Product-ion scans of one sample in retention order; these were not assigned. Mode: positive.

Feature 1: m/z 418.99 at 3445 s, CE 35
401.06; 100
400.19; 35
403.06; 32
324.94; 27
330.10; 26
329.18; 22
331.14; 14
328.16; 14
382.34; 8
380.93; 7
359.11; 7
373.22; 7
375.13; 7
377.85; 6
399.12; 5
374.20; 5
346.24; 5
348.11; 5
327.12; 5
348.96; 4
276.25; 4

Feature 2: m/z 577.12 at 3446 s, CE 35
558.56; 100
487.38; 93
559.26; 86
281.18; 71
355.22; 56
415.07; 48
518.09; 44
463.21; 42
429.45; 30
221.17; 27
298.39; 26
489.05; 25
540.38; 23
440.34; 23
483.06; 22
533.36; 21
517.06; 21
532.51; 19
557.36; 19
441.16; 17
567.71; 16
541.17; 16
535.88; 16
505.49; 13
266.92; 13
480.98; 13
369.24; 12
445.54; 11
492.48; 11
249.20; 11
531.28; 11
345.03; 11
462.53; 11
534.54; 11
447.91; 10
287.36; 10

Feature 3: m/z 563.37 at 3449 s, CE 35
545.28; 100
505.48; 85
487.40; 56
429.47; 56
475.26; 47
371.47; 44
387.40; 32
447.40; 32
273.11; 28
449.19; 26
544.38; 25
331.38; 25
401.20; 23
527.08; 20
546.48; 20
488.41; 20
389.34; 19
341.15; 18
329.18; 18
313.24; 18
445.22; 17
448.54; 16
503.24; 14
528.09; 14
430.41; 12
506.45; 12
517.07; 12
427.01; 11
330.58; 11
503.95; 10
539.76; 8
543.21; 8
469.09; 8
521.38; 7
520.07; 6
372.55; 6

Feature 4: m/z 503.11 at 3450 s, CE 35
281.11; 100
415.17; 28
485.19; 20
341.18; 9
298.57; 8
221.11; 6

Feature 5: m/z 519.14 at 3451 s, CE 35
501.20; 100
280.92; 72
500.31; 59
503.19; 51
482.86; 31
405.08; 30
460.06; 26
478.11; 21
502.49; 20
475.21; 13
459.12; 13
499.09; 13
456.38; 11
461.30; 11
497.94; 11
494.81; 10
477.30; 10
382.46; 10
424.83; 9
383.10; 9
404.00; 8
485.24; 7
519.10; 7
483.94; 7
472.46; 7
509.76; 7
250.53; 7
463.31; 6
481.09; 6
446.23; 6
349.40; 6
490.84; 6
495.47; 6
444.83; 5
474.40; 5
488.94; 5

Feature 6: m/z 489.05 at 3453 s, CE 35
401.04; 100
471.17; 15
470.26; 8
469.44; 4
374.96; 4

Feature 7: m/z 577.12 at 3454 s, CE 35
559.16; 100
558.36; 74
221.17; 56
487.50; 53
281.20; 49
557.00; 47
414.88; 41
355.16; 39
463.06; 35
429.32; 27
441.11; 22
541.61; 22
517.21; 21
533.54; 20
371.50; 20
370.86; 19
518.08; 19
462.36; 19
482.93; 19
489.14; 18
327.21; 17
531.47; 15
519.24; 15
535.59; 15
420.97; 15
560.10; 14
491.12; 14
287.35; 13
345.11; 13
493.30; 13
491.98; 12
387.23; 11
505.56; 11
513.33; 11
515.21; 11
480.25; 11

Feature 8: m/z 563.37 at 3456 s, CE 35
545.38; 100
475.09; 94
505.43; 93
429.39; 77
487.46; 74
544.74; 62
401.03; 39
371.32; 37
273.28; 35
448.94; 35
341.13; 32
389.35; 31
387.44; 28
546.33; 26
506.43; 25
445.35; 23
447.35; 23
488.43; 21
313.17; 20
331.32; 20
543.34; 20
522.06; 17
450.15; 17
519.19; 14
329.30; 13
555.33; 12
427.10; 11
503.28; 10
542.70; 10
535.45; 9
501.04; 9
500.01; 9
477.23; 9
504.29; 9
547.47; 8
502.44; 8

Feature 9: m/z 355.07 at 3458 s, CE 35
267.02; 100
284.89; 17
339.03; 5

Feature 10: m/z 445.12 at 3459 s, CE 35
429.16; 100
341.07; 21
427.27; 17
426.59; 7
386.11; 5

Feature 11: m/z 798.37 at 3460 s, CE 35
669.33; 100
770.57; 28
780.54; 19
779.87; 17
781.55; 12
651.50; 6
652.49; 5
684.19; 5
777.88; 5
739.21; 4
772.89; 4

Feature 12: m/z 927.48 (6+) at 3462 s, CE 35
894.62; 100
1154.43; 49
909.13; 45
1039.05; 37
1201.02; 35
1199.19; 34
897.28; 31
1192.32; 27
821.13; 26
1102.65; 24
834.98; 24
1197.38; 23
813.26; 22
1153.25; 22
1129.78; 20
895.95; 20
1037.92; 19
875.23; 18
1034.09; 17
1137.95; 17
755.32; 16
1155.51; 16
827.32; 16
891.91; 16
1065.79; 16
915.46; 16
953.35; 16
1160.29; 15
519.51; 15
1091.72; 13
619.83; 13
897.94; 13
764.05; 12
1064.01; 12
1061.86; 12
1125.39; 12

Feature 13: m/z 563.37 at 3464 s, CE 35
505.44; 100
545.33; 78
475.12; 45
429.45; 42
371.30; 40
487.46; 38
546.32; 28
387.35; 25
389.31; 23
544.54; 23
506.39; 22
313.20; 21
543.34; 20
448.99; 19
331.46; 19
504.12; 18
273.31; 17
401.01; 16
488.46; 14
427.13; 13
447.32; 12
445.34; 12
501.33; 11
535.72; 11
341.03; 10
271.16; 10
430.62; 9
391.35; 9
527.38; 9
519.75; 9
255.35; 9
329.31; 8
446.38; 8
526.56; 8
372.37; 8
390.37; 8

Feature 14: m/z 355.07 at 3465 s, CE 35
267.01; 100
284.99; 18
339.07; 4
337.16; 4

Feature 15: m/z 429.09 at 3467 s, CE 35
341.04; 100
358.41; 11
318.87; 5
411.17; 5

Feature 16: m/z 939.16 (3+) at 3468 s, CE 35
1236.65; 100
1168.70; 79
1237.66; 78
1125.56; 59
669.51; 57
1335.78; 57
1074.89; 55
677.19; 55
584.98; 54
893.69; 54
1352.87; 50
1364.84; 49
921.39; 47
765.55; 46
1069.65; 46
1452.99; 45
1090.66; 45
1091.45; 43
1171.02; 42
641.55; 42
1353.91; 41
1281.92; 38
1286.54; 36
1006.72; 35
1347.91; 33
1452.00; 33
1169.88; 32
747.30; 27
576.23; 25
766.54; 25
1074.03; 24
1464.35; 23
1345.64; 23
1465.08; 23
535.30; 22
1365.97; 22

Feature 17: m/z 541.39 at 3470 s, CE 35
523.19; 100
233.15; 41
290.97; 38
524.38; 29
483.19; 26
427.16; 24
488.19; 21
349.07; 20
232.49; 19
521.11; 19
174.99; 17
495.12; 17
443.03; 16
447.31; 15
522.24; 14
513.11; 14
505.25; 14
502.99; 13
407.10; 12
498.44; 12
507.80; 10
356.66; 10
481.89; 10
480.56; 10
477.96; 9
512.16; 8
506.16; 8
496.65; 7
270.93; 7
444.74; 7
479.39; 7
497.38; 7
241.01; 7
355.94; 7
467.92; 6
426.10; 6

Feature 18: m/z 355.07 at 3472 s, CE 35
267.05; 100
284.99; 18

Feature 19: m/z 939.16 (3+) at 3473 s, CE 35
1236.76; 100
1168.75; 81
1452.08; 70
1237.97; 65
1090.88; 55
669.41; 53
1281.88; 52
893.50; 51
1074.69; 51
1070.65; 44
1335.84; 42
765.40; 40
585.10; 40
1352.73; 39
1069.59; 39
535.55; 36
1082.37; 32
897.39; 27
1347.79; 27
1136.70; 27
1286.49; 27
1010.18; 26
1006.57; 25
1364.74; 25
641.72; 25
1282.80; 24
1169.70; 24
798.54; 24
1075.44; 23
1353.64; 23
1535.39; 22
676.86; 22
1453.04; 22
1463.93; 21
618.80; 21
761.48; 20

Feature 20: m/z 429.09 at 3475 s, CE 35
341.04; 100
358.54; 12
319.05; 6
411.20; 4

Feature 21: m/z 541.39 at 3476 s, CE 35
523.19; 100
233.05; 32
524.24; 27
291.16; 19
174.79; 18
477.52; 17
175.47; 14
426.86; 14
513.15; 13
356.34; 13
498.25; 12
504.91; 12
482.19; 11
496.07; 11
522.39; 11
309.22; 10
462.96; 10
506.16; 9
483.16; 9
521.20; 8
495.15; 8
349.17; 8
497.19; 8
443.37; 8
501.19; 7
531.37; 7
370.22; 6
354.51; 6
442.32; 6
508.86; 6
386.58; 6
427.52; 6
511.22; 5
504.16; 5
526.38; 5
447.31; 5

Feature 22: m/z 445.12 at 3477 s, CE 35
429.19; 100
341.12; 31
427.29; 30
428.51; 24
426.45; 18
409.01; 9
424.92; 9
417.27; 7
401.16; 6
331.07; 5
389.18; 5
325.41; 4
358.42; 4
400.21; 4

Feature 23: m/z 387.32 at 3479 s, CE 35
369.25; 100
351.35; 14

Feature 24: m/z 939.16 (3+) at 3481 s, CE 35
1236.61; 100
1074.44; 76
585.10; 69
1090.89; 69
1168.77; 64
1170.98; 62
669.49; 57
1237.31; 53
1281.84; 53
1352.80; 51
1238.02; 51
1364.84; 47
1069.63; 45
893.48; 44
1451.82; 44
1006.62; 44
1335.64; 41
526.51; 40
1463.93; 40
1452.94; 38
765.43; 35
636.49; 32
535.40; 30
1169.82; 30
1347.75; 29
1282.88; 29
642.05; 27
732.97; 27
1119.59; 26
670.54; 26
798.46; 26
1218.78; 25
1346.90; 25
1007.57; 25
619.02; 25
1125.15; 23

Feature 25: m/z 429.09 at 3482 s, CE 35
341.05; 100
370.38; 12
358.65; 11
411.24; 7
319.02; 7
410.27; 4
352.34; 4
357.78; 4

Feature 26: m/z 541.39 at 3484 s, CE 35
523.29; 100
232.98; 47
174.94; 37
522.26; 28
470.41; 27
349.11; 26
354.18; 26
290.77; 25
524.10; 23
291.39; 22
505.46; 20
447.42; 20
521.19; 17
526.36; 16
287.06; 15
356.40; 14
479.23; 14
397.39; 12
495.38; 11
469.39; 10
407.04; 10
496.46; 9
355.51; 9
465.23; 9
506.31; 8
461.52; 8
497.30; 8
504.55; 8
442.29; 8
309.34; 8
494.58; 8
418.71; 8
368.32; 8
372.50; 7
499.23; 7
411.22; 7

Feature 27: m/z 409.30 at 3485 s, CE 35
391.36; 100
390.44; 65
389.17; 32
193.04; 32
392.29; 27
237.09; 27
365.34; 25
281.21; 20
155.14; 19
363.16; 17
380.26; 15
381.24; 15
335.27; 14
364.33; 11
372.64; 11
338.40; 11
382.12; 11
352.36; 10
137.15; 8
347.44; 8
367.23; 8
399.76; 7
255.26; 7
351.09; 7
353.08; 7
273.08; 7
368.72; 7
373.36; 7
324.38; 7
263.22; 6
376.77; 6
261.35; 6
309.19; 6
266.31; 6
349.34; 6
361.36; 6

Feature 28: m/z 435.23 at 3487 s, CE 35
417.14; 100
416.18; 42
389.14; 23
322.90; 20
399.29; 20
415.33; 17
391.17; 17
407.18; 17
200.11; 16
379.31; 14
378.42; 13
418.22; 12
361.21; 11
375.03; 11
408.15; 11
320.95; 10
343.21; 10
390.31; 9
324.79; 9
371.48; 9
293.16; 8
398.09; 7
249.68; 7
373.32; 7
377.35; 7
347.61; 6
354.25; 6
355.19; 6
360.27; 6
227.15; 6
363.30; 6
323.89; 6
392.25; 6
388.40; 6
349.26; 6
395.09; 5

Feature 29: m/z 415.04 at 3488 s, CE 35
327.05; 100
396.31; 17
397.26; 17
344.98; 10
398.65; 4
344.34; 4

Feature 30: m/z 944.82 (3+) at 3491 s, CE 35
923.55; 100
926.12; 55
909.12; 33
924.25; 27
668.01; 20
1091.36; 19
1294.10; 18
917.37; 18
676.75; 16
927.21; 16
1168.88; 15
1069.69; 15
1282.60; 14
1082.53; 14
585.10; 13
1343.90; 13
1451.58; 12
527.27; 12
1244.83; 12
797.90; 11
1342.99; 11
618.38; 11
1169.88; 11
1244.14; 10
897.61; 10
1252.81; 10
908.00; 10
1081.50; 9
888.28; 9
1352.50; 9
1021.79; 9
1481.26; 9
650.35; 9
906.39; 8
1353.27; 8
677.45; 8

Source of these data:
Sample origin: Homo sapiens
Instrument: Thermo LTQ XL
Study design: In-gel proteomic characterization of pooled exercise-induced sweat to deepen coverage of the sweat protein content. Pooled sweat was separated on two SDS-PAGE gels with different loading (peptide-based vs protein-based), and gel slices were analysed.
Material: sweat
Treatment: exercise on treadmill
Fraction: gel slice K
Method: gel loaded with 2ug_Protein
Run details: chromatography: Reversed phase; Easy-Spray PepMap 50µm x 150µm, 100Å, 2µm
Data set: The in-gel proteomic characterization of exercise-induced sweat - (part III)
